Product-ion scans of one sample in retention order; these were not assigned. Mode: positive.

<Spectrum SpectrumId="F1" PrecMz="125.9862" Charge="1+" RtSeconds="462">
<peak_mz>56.9650 67.0541 67.9348 69.0335 69.0698 79.0540 81.0699 83.0492 84.9374 84.9595 85.0646 85.9453 107.0859 108.9613 109.0284 109.0647 109.1010 111.0206</peak_mz>
<RelativeIntensity>8 12 27 8 8 24 69 6 13 100 10 12 6 12 25 31 34 12</RelativeIntensity>
</Spectrum>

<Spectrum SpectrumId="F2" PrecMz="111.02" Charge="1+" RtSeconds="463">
<peak_mz>56.9650 61.0075 68.9932 69.0700 70.0126 72.9371 77.9986 78.9989 79.0178 79.9966 83.9965 87.0041 88.0042 89.0019 90.9475 95.0120 97.9534 98.9611</peak_mz>
<RelativeIntensity>92 100 8 15 99 21 18 54 38 26 8 17 67 24 8 10 8 16</RelativeIntensity>
</Spectrum>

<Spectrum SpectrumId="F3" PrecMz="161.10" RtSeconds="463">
<peak_mz>74.0419 75.0260 76.0252 84.9596 92.0526 93.0366 93.0517 97.9686 99.9688 101.0595 113.9638 117.0704 118.0318 119.0314 119.9568 120.0289 133.0646 136.0428</peak_mz>
<RelativeIntensity>14 74 8 61 51 4 3 3 7 9 22 9 100 10 3 4 48 16</RelativeIntensity>
</Spectrum>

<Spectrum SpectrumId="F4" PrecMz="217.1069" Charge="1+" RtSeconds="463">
<peak_mz>55.0543 69.0699 83.0491 83.0853 89.0594 96.9606 101.0596 111.0439 111.1167 128.9503 129.0542 155.0701 156.0735 157.9657 173.0807 174.0838 199.0958 217.1065</peak_mz>
<RelativeIntensity>4 11 22 2 5 6 9 53 7 5 4 100 5 4 85 5 8 56</RelativeIntensity>
</Spectrum>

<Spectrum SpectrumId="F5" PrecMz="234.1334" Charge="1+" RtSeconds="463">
<peak_mz>72.9370 83.0490 99.9605 100.1121 101.0597 111.0440 113.9637 143.9499 144.9944 155.0702 163.0053 173.0808 189.0209 193.9298 199.0970 207.0313 217.1069 218.1108</peak_mz>
<RelativeIntensity>3 8 3 10 6 22 4 6 3 42 6 63 17 3 9 3 100 8</RelativeIntensity>
</Spectrum>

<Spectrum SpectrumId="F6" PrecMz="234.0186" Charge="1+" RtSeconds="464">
<peak_mz>72.9370 83.0492 99.9607 100.1120 101.0596 111.0441 113.9638 117.9705 144.9944 155.0699 163.0050 173.0806 175.9766 189.0213 194.9410 199.0965 217.1067 218.1105</peak_mz>
<RelativeIntensity>3 7 3 10 6 21 3 3 3 45 4 55 3 10 3 9 100 3</RelativeIntensity>
</Spectrum>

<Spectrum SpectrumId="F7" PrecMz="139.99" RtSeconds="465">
<peak_mz>56.9650 57.9349 65.0387 67.0543 67.9349 81.0698 83.0490 93.0336 93.0699 95.0489 95.0854 97.0646 98.9613 98.9839 108.9613 111.0438 116.9718 126.9727</peak_mz>
<RelativeIntensity>84 15 7 16 14 25 18 8 26 7 60 14 100 13 36 33 36 40</RelativeIntensity>
</Spectrum>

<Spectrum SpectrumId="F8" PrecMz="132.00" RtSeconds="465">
<peak_mz>61.0073 72.9371 73.0647 75.0260 78.9989 79.9967 83.9966 86.0066 87.0440 88.0041 89.0019 90.9476 91.0543 98.9611 105.0698 113.9636 115.9640 117.9594</peak_mz>
<RelativeIntensity>3 66 14 25 36 20 9 3 8 58 24 7 6 11 11 53 100 46</RelativeIntensity>
</Spectrum>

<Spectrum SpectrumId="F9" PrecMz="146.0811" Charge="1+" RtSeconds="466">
<peak_mz>70.9578 75.0259 82.0650 96.9609 100.0756 101.0596 103.9557 104.0087 105.9537 106.0043 113.9634 114.9718 121.9660 122.0191 123.9638 124.0149 128.9507 146.0810</peak_mz>
<RelativeIntensity>7 9 8 61 100 7 31 54 56 9 9 17 18 49 13 59 78 92</RelativeIntensity>
</Spectrum>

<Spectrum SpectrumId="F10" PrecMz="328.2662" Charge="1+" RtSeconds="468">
<peak_mz>54.0144 75.0260 98.9840 117.0729 118.0836 245.8949 246.8620 250.0743 253.7990 279.7880 286.2199 295.9305</peak_mz>
<RelativeIntensity>3 79 100 7 4 4 4 4 4 4 14 4</RelativeIntensity>
</Spectrum>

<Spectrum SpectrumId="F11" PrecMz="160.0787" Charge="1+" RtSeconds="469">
<peak_mz>56.9424 72.9370 74.0419 75.0260 92.0524 93.0365 97.9686 101.0596 113.9635 117.0713 117.9594 118.0317 119.0316 127.9793 133.0646 136.0421 141.9583 160.0783</peak_mz>
<RelativeIntensity>7 12 14 65 56 5 26 4 78 5 4 100 4 6 16 14 9 4</RelativeIntensity>
</Spectrum>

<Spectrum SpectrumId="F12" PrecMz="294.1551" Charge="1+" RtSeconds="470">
<peak_mz>101.0594 111.0068 115.0387 129.0180 133.0491 157.0493 193.9565</peak_mz>
<RelativeIntensity>3 3 20 18 3 100 2</RelativeIntensity>
</Spectrum>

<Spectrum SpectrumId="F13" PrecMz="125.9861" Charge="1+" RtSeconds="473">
<peak_mz>55.0343 56.9648 61.0073 67.0542 67.9348 79.0539 81.0331 81.0698 83.0491 84.9374 84.9595 85.0643 85.9453 108.9612 109.0281 109.0647 109.1009 111.0207</peak_mz>
<RelativeIntensity>6 8 8 9 29 28 8 100 11 6 81 7 13 31 15 15 30 17</RelativeIntensity>
</Spectrum>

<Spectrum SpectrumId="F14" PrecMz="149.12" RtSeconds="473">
<peak_mz>59.0493 65.0384 73.0647 74.0678 87.0276 87.0438 89.9395 93.0331 96.0329 104.0087 105.0326 105.0391 113.9636 121.0282 122.0189 130.9661 132.0033 145.0166</peak_mz>
<RelativeIntensity>55 5 100 4 2 3 8 5 8 9 11 3 2 40 8 9 24 3</RelativeIntensity>
</Spectrum>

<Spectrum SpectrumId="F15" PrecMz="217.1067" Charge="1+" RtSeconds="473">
<peak_mz>55.0542 69.0698 72.9368 83.0490 89.0596 96.9606 101.0595 111.0439 111.1166 127.0747 128.9505 155.0700 156.0730 157.9659 173.0806 174.0837 199.0960 217.1064</peak_mz>
<RelativeIntensity>5 12 2 22 7 5 10 55 4 2 4 100 4 4 81 4 7 59</RelativeIntensity>
</Spectrum>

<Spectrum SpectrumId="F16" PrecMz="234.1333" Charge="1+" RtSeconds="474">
<peak_mz>75.0261 83.0488 99.9608 100.1118 111.0437 113.9633 144.9946 145.9656 155.0701 173.0807 174.0848 179.1065 189.0209 193.9305 199.0964 207.0312 217.1067 218.1112</peak_mz>
<RelativeIntensity>2 4 3 5 21 8 3 2 41 52 2 4 15 4 10 4 100 6</RelativeIntensity>
</Spectrum>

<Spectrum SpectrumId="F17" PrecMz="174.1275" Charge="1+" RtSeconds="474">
<peak_mz>67.0542 94.9654 104.0084 109.1008 110.1047 111.0438 112.9556 113.9635 115.9391 122.0191 126.9557 130.9663 132.0034 132.0804 133.9293 150.0145 155.0698 174.1275</peak_mz>
<RelativeIntensity>6 7 9 9 4 7 6 6 4 14 16 21 64 6 5 6 5 100</RelativeIntensity>
</Spectrum>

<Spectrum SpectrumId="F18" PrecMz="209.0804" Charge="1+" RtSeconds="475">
<peak_mz>55.0179 57.0700 59.0493 73.0646 84.9596 93.0697 123.0806 125.9861 131.0491 149.0596 151.1111 177.0542 191.0705</peak_mz>
<RelativeIntensity>2 2 19 2 100 2 3 19 2 6 2 7 3</RelativeIntensity>
</Spectrum>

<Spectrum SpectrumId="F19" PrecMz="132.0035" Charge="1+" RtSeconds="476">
<peak_mz>72.9371 73.0647 75.0260 78.9989 79.9966 83.9967 87.0440 88.0041 89.0018 90.9476 95.0120 98.9616 100.9565 105.0701 113.9637 115.9640 117.9594 127.9641</peak_mz>
<RelativeIntensity>73 17 21 43 18 6 7 46 31 7 6 10 5 16 53 100 52 6</RelativeIntensity>
</Spectrum>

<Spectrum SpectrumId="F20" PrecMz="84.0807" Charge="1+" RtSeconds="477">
<peak_mz>56.0495 84.0807</peak_mz>
<RelativeIntensity>25 100</RelativeIntensity>
</Spectrum>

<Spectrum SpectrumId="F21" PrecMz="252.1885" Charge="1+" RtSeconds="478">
<peak_mz>59.0493 60.0527 94.0669 96.8556 98.9843 101.0596 120.0568 121.0601 130.9676 136.1691 137.0159 149.0232 150.0266 163.0753 187.0229</peak_mz>
<RelativeIntensity>100 5 5 3 6 5 45 4 4 3 4 49 6 4 4</RelativeIntensity>
</Spectrum>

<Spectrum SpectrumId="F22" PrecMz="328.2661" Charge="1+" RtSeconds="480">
<peak_mz>65.0333 75.0260 93.0366 98.9841 117.0727 179.9786 236.8768 245.1586 246.8629 268.2062 286.2193 288.7776</peak_mz>
<RelativeIntensity>3 73 3 100 6 3 5 4 6 4 5 4</RelativeIntensity>
</Spectrum>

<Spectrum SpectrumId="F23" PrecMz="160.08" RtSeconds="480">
<peak_mz>55.9345 56.9423 72.9371 74.0420 75.0260 92.0525 93.0366 96.9608 97.9687 113.9636 117.0709 117.9590 118.0318 119.0317 128.9505 133.0646 136.0426 141.9583</peak_mz>
<RelativeIntensity>4 4 9 13 69 55 7 5 16 68 6 4 100 4 5 16 16 6</RelativeIntensity>
</Spectrum>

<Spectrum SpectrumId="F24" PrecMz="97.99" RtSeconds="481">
<peak_mz>56.0497 56.9650 68.9936 70.9417 71.0490 72.9371 77.9986 79.0541 81.0697 82.9965 87.0038 90.9476</peak_mz>
<RelativeIntensity>7 65 13 3 20 100 43 16 35 6 31 31</RelativeIntensity>
</Spectrum>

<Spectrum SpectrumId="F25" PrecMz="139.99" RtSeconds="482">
<peak_mz>56.9650 57.9349 67.0543 67.9349 81.0698 83.0492 93.0699 95.0490 95.0855 97.0649 98.9613 98.9841 108.9613 111.0441 116.9721 121.1011 126.9724 139.9879</peak_mz>
<RelativeIntensity>77 16 8 17 25 15 19 6 45 8 100 13 31 23 38 7 42 13</RelativeIntensity>
</Spectrum>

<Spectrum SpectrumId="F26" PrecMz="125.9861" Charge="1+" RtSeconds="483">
<peak_mz>56.9648 67.0542 67.9348 69.0335 69.0699 71.0492 79.0541 81.0334 81.0697 83.0490 84.9372 84.9596 85.9452 108.9615 109.0652 109.1011 111.0203</peak_mz>
<RelativeIntensity>11 8 40 9 7 10 40 13 100 10 12 97 30 38 29 47 15</RelativeIntensity>
</Spectrum>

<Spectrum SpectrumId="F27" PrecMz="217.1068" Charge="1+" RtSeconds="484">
<peak_mz>55.0544 69.0699 83.0490 89.0593 96.9607 101.0596 111.0439 111.1164 127.0751 128.9505 130.9785 155.0700 156.0734 157.9655 173.0807 174.0838 199.0963 217.1066</peak_mz>
<RelativeIntensity>8 11 26 6 5 12 54 8 4 6 4 100 7 7 91 6 7 69</RelativeIntensity>
</Spectrum>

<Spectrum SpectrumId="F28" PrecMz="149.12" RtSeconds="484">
<peak_mz>59.0493 65.0385 73.0647 74.0679 80.9926 82.0173 87.0440 89.9398 93.0332 96.0330 104.0086 105.0329 121.0283 122.0193 130.9664 131.0493 132.0035 145.0172</peak_mz>
<RelativeIntensity>57 4 100 4 3 4 4 9 4 7 13 9 39 8 15 6 22 4</RelativeIntensity>
</Spectrum>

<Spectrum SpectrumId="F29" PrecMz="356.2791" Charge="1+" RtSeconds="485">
<peak_mz>118.0777 133.1014 159.0807 159.1168 160.1248 161.0960 162.0997 175.1119 176.1197 177.0910 177.1236 193.1228 249.1848 250.1888</peak_mz>
<RelativeIntensity>16 5 6 5 7 100 7 5 38 45 3 2 92 13</RelativeIntensity>
</Spectrum>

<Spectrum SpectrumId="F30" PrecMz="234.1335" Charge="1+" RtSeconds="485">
<peak_mz>83.0489 100.1119 101.0596 111.0438 116.9633 144.9944 155.0700 163.0050 173.0808 175.9763 189.0209 199.0950 217.1066 218.1106</peak_mz>
<RelativeIntensity>7 7 5 23 3 2 39 3 59 5 13 10 100 7</RelativeIntensity>
</Spectrum>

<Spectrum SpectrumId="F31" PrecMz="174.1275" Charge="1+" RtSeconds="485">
<peak_mz>67.0540 83.0490 94.9653 104.0087 109.1010 111.0438 113.9637 122.0192 126.9555 130.9666 131.0855 132.0035 132.0807 133.0074 133.9280 150.0139 155.0694 174.1275</peak_mz>
<RelativeIntensity>13 5 8 14 16 7 6 8 13 17 6 69 7 5 14 15 6 100</RelativeIntensity>
</Spectrum>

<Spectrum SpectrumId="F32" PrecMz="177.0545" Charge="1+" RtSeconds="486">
<peak_mz>55.9347 59.0492 70.9576 75.0260 89.9397 92.0524 96.9609 107.9501 113.9636 114.9716 117.9346 118.0316 120.0805 128.9506 135.9454 149.0232 150.0266 158.9613</peak_mz>
<RelativeIntensity>5 2 2 7 3 2 17 3 4 6 8 10 4 17 6 100 7 3</RelativeIntensity>
</Spectrum>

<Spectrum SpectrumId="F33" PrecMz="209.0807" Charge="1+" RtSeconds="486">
<peak_mz>59.0494 84.9596 125.9861 149.0595 177.0544 209.0790</peak_mz>
<RelativeIntensity>11 100 17 4 5 3</RelativeIntensity>
</Spectrum>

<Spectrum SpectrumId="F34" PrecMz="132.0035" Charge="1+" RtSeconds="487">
<peak_mz>69.9937 70.0123 72.9370 73.0648 75.0260 78.9989 79.9965 83.9966 87.0439 88.0041 89.0018 90.9474 98.9611 100.0135 105.0698 113.9636 115.9639 117.9594</peak_mz>
<RelativeIntensity>3 3 77 15 27 41 18 6 10 47 32 3 8 6 16 59 100 48</RelativeIntensity>
</Spectrum>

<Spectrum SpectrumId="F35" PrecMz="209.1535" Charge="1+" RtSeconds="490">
<peak_mz>55.0180 57.0702 59.0493 84.9596 85.9628 103.0542 107.0851 121.0648 125.9861 131.0493 133.1011 145.0280 149.0591 151.0749 151.1121 177.0544 191.0702 209.1541</peak_mz>
<RelativeIntensity>4 3 32 100 4 3 3 3 18 6 5 5 11 4 4 28 10 5</RelativeIntensity>
</Spectrum>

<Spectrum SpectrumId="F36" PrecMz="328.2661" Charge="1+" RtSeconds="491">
<peak_mz>63.0947 75.0260 80.9261 97.0009 98.9841 277.3201 286.2200</peak_mz>
<RelativeIntensity>3 69 4 4 100 4 5</RelativeIntensity>
</Spectrum>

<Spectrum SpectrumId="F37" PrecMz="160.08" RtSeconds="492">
<peak_mz>55.9345 56.9424 72.9370 74.0420 75.0260 92.0525 93.0363 95.0853 96.9608 97.9685 101.0597 113.9636 117.9594 118.0317 127.9791 133.0647 136.0421 141.9586</peak_mz>
<RelativeIntensity>4 6 8 13 62 52 5 4 4 13 5 60 4 100 4 16 17 6</RelativeIntensity>
</Spectrum>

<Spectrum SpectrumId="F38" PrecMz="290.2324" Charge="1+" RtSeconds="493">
<peak_mz>72.9898 109.1010 115.9402 117.0645 123.0438 127.1116 139.0387 147.0441 157.0837 165.0549 169.0856 173.1324 209.1531</peak_mz>
<RelativeIntensity>5 61 6 6 43 12 100 10 48 8 7 8 12</RelativeIntensity>
</Spectrum>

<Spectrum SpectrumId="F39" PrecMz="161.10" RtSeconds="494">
<peak_mz>74.0418 75.0260 84.9596 92.0524 93.0366 93.0519 99.9690 101.0595 113.9634 117.0704 117.9797 118.0317 119.0319 119.9570 120.0294 125.9867 133.0647 136.0421</peak_mz>
<RelativeIntensity>12 77 77 55 5 5 5 5 31 4 4 100 11 9 4 5 55 20</RelativeIntensity>
</Spectrum>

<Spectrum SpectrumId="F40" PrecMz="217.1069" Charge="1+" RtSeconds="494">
<peak_mz>55.0542 69.0699 83.0490 85.0644 89.0593 96.9605 101.0597 111.0440 111.1167 128.9506 129.0547 155.0701 156.0736 157.9658 173.0807 174.0841 199.0966 217.1063</peak_mz>
<RelativeIntensity>6 12 24 2 5 5 10 53 8 5 2 100 8 5 87 4 8 61</RelativeIntensity>
</Spectrum>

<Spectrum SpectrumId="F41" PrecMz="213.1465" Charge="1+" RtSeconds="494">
<peak_mz>84.9596 85.9451 92.9661 93.0696 95.0853 96.9607 99.0438 110.9770 113.0595 113.9402 113.9637 125.9856 126.9715 128.9504 131.9299 131.9503 154.9669 213.1456</peak_mz>
<RelativeIntensity>100 14 12 15 14 15 12 13 13 32 14 33 33 15 64 19 48 82</RelativeIntensity>
</Spectrum>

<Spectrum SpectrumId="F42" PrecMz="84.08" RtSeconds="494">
<peak_mz>50.9094 55.0543 56.0498 84.0806</peak_mz>
<RelativeIntensity>31 41 33 100</RelativeIntensity>
</Spectrum>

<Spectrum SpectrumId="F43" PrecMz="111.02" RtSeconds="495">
<peak_mz>56.9650 61.0074 68.9934 69.0697 70.0126 72.9371 77.9986 78.9988 79.0178 79.9965 86.0255 87.0041 88.0041 89.0018 90.9476 93.0698 98.9613 100.9568</peak_mz>
<RelativeIntensity>89 96 8 15 100 27 36 54 41 20 4 26 67 27 9 8 17 4</RelativeIntensity>
</Spectrum>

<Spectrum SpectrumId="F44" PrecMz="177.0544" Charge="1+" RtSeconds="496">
<peak_mz>55.9346 75.0260 89.9396 96.9608 107.9504 113.9635 114.9713 117.9346 118.0316 120.0807 128.9505 135.9450 149.0231 150.0266 158.9610</peak_mz>
<RelativeIntensity>4 8 2 16 3 4 5 8 9 3 15 5 100 6 2</RelativeIntensity>
</Spectrum>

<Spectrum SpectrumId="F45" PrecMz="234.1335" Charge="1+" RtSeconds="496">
<peak_mz>83.0488 99.9601 100.1120 101.0596 111.0438 113.9635 116.9630 144.9939 145.9660 155.0701 163.0052 173.0806 189.0205 193.9301 199.0968 207.0320 217.1068 218.1109</peak_mz>
<RelativeIntensity>6 2 8 3 23 2 2 5 3 34 5 49 10 3 9 2 100 7</RelativeIntensity>
</Spectrum>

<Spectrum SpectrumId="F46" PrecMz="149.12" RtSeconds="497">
<peak_mz>59.0494 65.0384 73.0647 74.0679 80.9925 87.0278 87.0441 89.9398 93.0333 96.0330 104.0085 105.0325 113.9636 121.0283 122.0191 122.0317 130.9663 132.0034</peak_mz>
<RelativeIntensity>56 4 100 4 4 3 3 8 4 5 10 7 3 35 8 3 12 25</RelativeIntensity>
</Spectrum>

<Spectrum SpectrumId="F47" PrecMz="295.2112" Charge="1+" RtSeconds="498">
<peak_mz>59.0490 115.0391 129.0180 149.0237 157.0493 158.0524 171.1392 181.8124 239.7946</peak_mz>
<RelativeIntensity>6 30 18 6 100 16 5 3 4</RelativeIntensity>
</Spectrum>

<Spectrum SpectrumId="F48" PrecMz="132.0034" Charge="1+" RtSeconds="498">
<peak_mz>70.0125 72.9370 73.0648 75.0260 78.9988 79.9965 87.0440 88.0041 89.0018 90.9474 91.0541 98.9611 100.0141 105.0698 113.9635 115.9639 117.9593 127.9640</peak_mz>
<RelativeIntensity>3 53 17 21 33 23 9 44 26 3 3 7 3 10 41 100 48 3</RelativeIntensity>
</Spectrum>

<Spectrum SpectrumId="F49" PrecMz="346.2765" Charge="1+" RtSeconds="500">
<peak_mz>75.0261 89.0416 93.0366 98.9844 117.0729 230.2112 242.2296 286.2191 287.2225 304.2297</peak_mz>
<RelativeIntensity>100 3 7 2 15 3 3 69 7 26</RelativeIntensity>
</Spectrum>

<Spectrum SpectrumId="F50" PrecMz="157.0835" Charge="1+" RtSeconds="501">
<peak_mz>56.9650 69.0700 74.9376 78.9967 81.0695 93.0697 95.0855 97.0647 97.1011 97.9533 97.9912 106.9920 111.0801 111.9684 113.9634 115.9640 139.1116 157.0835</peak_mz>
<RelativeIntensity>29 15 23 11 4 8 4 7 4 4 8 14 7 4 7 100 3 94</RelativeIntensity>
</Spectrum>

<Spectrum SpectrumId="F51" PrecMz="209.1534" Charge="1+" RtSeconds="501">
<peak_mz>55.0179 59.0493 84.9596 95.0851 99.0439 107.0850 109.1008 121.0645 123.0805 125.9861 131.0854 133.1012 145.0282 149.0595 151.1118 177.0546 191.0699 209.1541</peak_mz>
<RelativeIntensity>4 26 100 3 3 3 4 4 10 20 3 4 4 5 14 16 6 5</RelativeIntensity>
</Spectrum>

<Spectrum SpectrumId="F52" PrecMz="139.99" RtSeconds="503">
<peak_mz>56.9650 57.9350 67.0542 67.9348 69.0698 81.0698 83.0491 93.0335 93.0696 95.0854 97.0645 98.9612 98.9841 108.9616 111.0441 116.9717 126.9727 139.9880</peak_mz>
<RelativeIntensity>100 8 9 15 7 25 23 8 8 45 8 95 17 29 21 37 33 8</RelativeIntensity>
</Spectrum>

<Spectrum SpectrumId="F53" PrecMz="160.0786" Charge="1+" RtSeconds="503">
<peak_mz>55.9345 56.9423 72.9370 74.0419 75.0260 92.0524 93.0363 95.0855 97.9686 113.9635 117.0713 117.9592 118.0317 119.0312 127.9791 133.0645 136.0424 141.9586</peak_mz>
<RelativeIntensity>3 9 13 16 73 55 6 6 28 80 3 10 100 6 3 31 18 10</RelativeIntensity>
</Spectrum>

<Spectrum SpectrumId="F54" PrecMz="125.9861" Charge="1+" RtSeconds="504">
<peak_mz>55.0544 67.0540 67.9347 69.0334 79.0540 81.0333 81.0698 83.0489 84.9374 84.9596 85.0646 85.9451 107.0852 108.9613 109.0277 109.0646 109.1009 111.0202</peak_mz>
<RelativeIntensity>7 9 26 7 36 8 80 14 9 100 9 14 12 14 9 15 43 27</RelativeIntensity>
</Spectrum>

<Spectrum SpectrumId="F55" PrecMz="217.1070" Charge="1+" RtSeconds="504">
<peak_mz>55.0544 55.9345 69.0699 83.0491 89.0596 96.9608 101.0597 111.0440 111.1166 127.0750 128.9507 155.0702 156.0732 157.9661 173.0807 174.0841 199.0960 217.1065</peak_mz>
<RelativeIntensity>2 2 12 20 4 4 11 54 6 2 5 100 2 2 83 6 8 63</RelativeIntensity>
</Spectrum>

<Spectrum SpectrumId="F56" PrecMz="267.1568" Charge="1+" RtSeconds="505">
<peak_mz>98.9841 127.0089 177.0915 195.1012 198.2192 267.1566</peak_mz>
<RelativeIntensity>23 3 11 22 3 100</RelativeIntensity>
</Spectrum>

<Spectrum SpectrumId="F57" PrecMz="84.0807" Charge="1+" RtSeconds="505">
<peak_mz>55.0543 56.0496 59.9846 84.0806</peak_mz>
<RelativeIntensity>32 26 21 100</RelativeIntensity>
</Spectrum>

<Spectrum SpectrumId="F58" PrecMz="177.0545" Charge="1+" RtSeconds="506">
<peak_mz>55.9347 75.0260 89.9396 96.9608 107.9504 113.9635 114.9714 117.9347 118.0318 120.0807 128.9505 135.9452 149.0231 150.0267 158.9612</peak_mz>
<RelativeIntensity>4 6 2 15 3 4 4 8 6 4 14 5 100 6 3</RelativeIntensity>
</Spectrum>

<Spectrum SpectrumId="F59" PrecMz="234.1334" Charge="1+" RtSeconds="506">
<peak_mz>83.0489 100.1122 101.0596 111.0438 113.9638 155.0700 163.0053 173.0806 174.0847 189.0211 199.0961 207.0307 217.1067 218.1102</peak_mz>
<RelativeIntensity>7 8 20 23 4 40 4 53 2 9 8 5 100 8</RelativeIntensity>
</Spectrum>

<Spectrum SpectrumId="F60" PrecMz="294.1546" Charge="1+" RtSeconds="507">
<peak_mz>111.0076 115.0389 129.0178 133.0494 157.0492 158.0529</peak_mz>
<RelativeIntensity>4 29 17 2 100 7</RelativeIntensity>
</Spectrum>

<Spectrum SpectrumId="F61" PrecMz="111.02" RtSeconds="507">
<peak_mz>56.9650 61.0074 69.0699 70.0125 72.9370 77.9986 78.9989 79.0177 79.9964 82.9966 83.9966 87.0038 88.0042 89.0019 90.9473 93.0699 95.0118 98.9612</peak_mz>
<RelativeIntensity>80 82 10 100 27 22 53 31 16 7 9 18 53 24 8 8 4 12</RelativeIntensity>
</Spectrum>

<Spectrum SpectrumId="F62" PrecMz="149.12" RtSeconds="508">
<peak_mz>59.0493 65.0385 73.0647 74.0680 87.0276 87.0438 89.9400 93.0334 96.0330 104.0084 105.0322 105.0390 121.0283 122.0192 130.9663 131.0489 132.0035</peak_mz>
<RelativeIntensity>54 5 100 4 5 3 6 4 8 6 7 4 36 9 13 4 21</RelativeIntensity>
</Spectrum>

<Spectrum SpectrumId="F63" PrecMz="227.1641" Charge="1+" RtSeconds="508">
<peak_mz>55.9347 73.9450 96.9609 101.9646 105.9349 109.1013 113.9636 114.9715 117.9346 125.0959 128.9506 135.9454 145.9296 145.9546 151.1116 163.9400 177.9559 186.9558</peak_mz>
<RelativeIntensity>15 13 35 10 15 12 9 15 12 15 38 19 97 10 12 100 12 15</RelativeIntensity>
</Spectrum>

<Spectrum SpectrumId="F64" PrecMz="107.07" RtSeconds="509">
<peak_mz>56.9650 79.0541 82.9291 83.8939 91.0541 105.0704</peak_mz>
<RelativeIntensity>11 49 11 11 100 39</RelativeIntensity>
</Spectrum>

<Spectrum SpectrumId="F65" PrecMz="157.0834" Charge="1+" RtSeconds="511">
<peak_mz>55.0543 56.9650 69.0699 74.9374 78.9967 81.0698 93.0695 95.0853 97.0644 97.9531 97.9910 106.9921 111.0803 113.9637 115.9639 121.1009 139.1116 157.0834</peak_mz>
<RelativeIntensity>4 32 16 26 10 7 9 10 7 4 7 14 7 4 94 4 9 100</RelativeIntensity>
</Spectrum>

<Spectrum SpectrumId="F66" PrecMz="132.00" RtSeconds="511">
<peak_mz>70.0124 72.9370 73.0646 75.0261 78.9988 79.9965 83.9965 84.9940 87.0441 88.0041 89.0017 90.9474 98.9611 105.0696 113.9634 115.9639 117.9594 129.9797</peak_mz>
<RelativeIntensity>5 37 9 14 34 20 6 3 9 46 24 4 8 7 32 100 42 6</RelativeIntensity>
</Spectrum>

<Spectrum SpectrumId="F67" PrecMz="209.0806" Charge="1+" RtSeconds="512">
<peak_mz>59.0493 73.0646 84.9595 125.9860 177.0549 191.0710</peak_mz>
<RelativeIntensity>16 3 100 20 6 4</RelativeIntensity>
</Spectrum>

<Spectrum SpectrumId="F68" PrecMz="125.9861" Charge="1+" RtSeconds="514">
<peak_mz>56.9649 67.0542 67.9348 69.0697 71.0491 79.0540 81.0333 81.0699 83.0490 84.9376 84.9597 85.9452 107.0851 108.9614 109.0283 109.0651 109.1011 111.0203</peak_mz>
<RelativeIntensity>10 10 21 9 8 26 9 69 12 6 100 11 10 23 9 22 34 20</RelativeIntensity>
</Spectrum>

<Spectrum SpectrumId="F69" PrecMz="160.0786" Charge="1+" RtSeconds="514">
<peak_mz>55.9345 56.9423 72.9371 74.0419 75.0260 92.0524 95.0853 96.9609 97.9688 101.0595 113.9635 117.0702 117.9592 118.0316 127.9793 133.0646 136.0424 141.9587</peak_mz>
<RelativeIntensity>4 6 13 10 64 43 7 7 18 4 78 7 11 100 3 30 15 10</RelativeIntensity>
</Spectrum>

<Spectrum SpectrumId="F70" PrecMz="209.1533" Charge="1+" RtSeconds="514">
<peak_mz>55.0180 57.0700 59.0494 79.0536 84.9596 103.0543 111.9659 121.0646 125.9861 135.1170 145.0288 149.0587 177.0545 191.0704</peak_mz>
<RelativeIntensity>3 2 20 2 100 2 3 2 12 3 5 4 6 3</RelativeIntensity>
</Spectrum>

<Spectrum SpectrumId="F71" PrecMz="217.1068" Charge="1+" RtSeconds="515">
<peak_mz>55.0543 69.0699 83.0491 89.0594 96.9608 101.0597 111.0440 111.1166 127.0753 128.9506 129.0542 155.0701 156.0740 157.9659 173.0808 174.0842 199.0970 217.1066</peak_mz>
<RelativeIntensity>5 12 25 4 4 9 54 7 4 4 3 100 4 4 80 5 8 64</RelativeIntensity>
</Spectrum>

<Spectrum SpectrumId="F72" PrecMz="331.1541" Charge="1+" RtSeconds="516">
<peak_mz>91.0542 92.0578 98.9839 118.0549 137.0596 149.0235 149.0593 151.0754 163.0756 181.0493 186.7976 227.1066 255.0999 263.7395 307.6997 310.3219</peak_mz>
<RelativeIntensity>100 10 49 6 8 53 46 27 7 10 6 12 8 6 6 6</RelativeIntensity>
</Spectrum>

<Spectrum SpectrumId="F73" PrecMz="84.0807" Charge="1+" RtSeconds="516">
<peak_mz>56.0497 79.9862 84.0807</peak_mz>
<RelativeIntensity>45 21 100</RelativeIntensity>
</Spectrum>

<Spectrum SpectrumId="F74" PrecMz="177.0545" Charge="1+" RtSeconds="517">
<peak_mz>55.9346 70.9576 75.0259 96.9608 107.9503 113.9634 114.9714 117.9346 118.0319 120.0805 128.9505 135.9451 149.0231 150.0266 158.9613</peak_mz>
<RelativeIntensity>4 2 3 15 3 2 5 7 4 3 14 5 100 5 2</RelativeIntensity>
</Spectrum>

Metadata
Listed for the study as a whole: Bacteria, Fungi
Mass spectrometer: Q Exactive Plus
Method: reverse phase LC-MS/MS, Q Exactive Plus
Material: surface swab extract (ethanol) of wetted wood coupon
Extract: ethanol swab extract
Data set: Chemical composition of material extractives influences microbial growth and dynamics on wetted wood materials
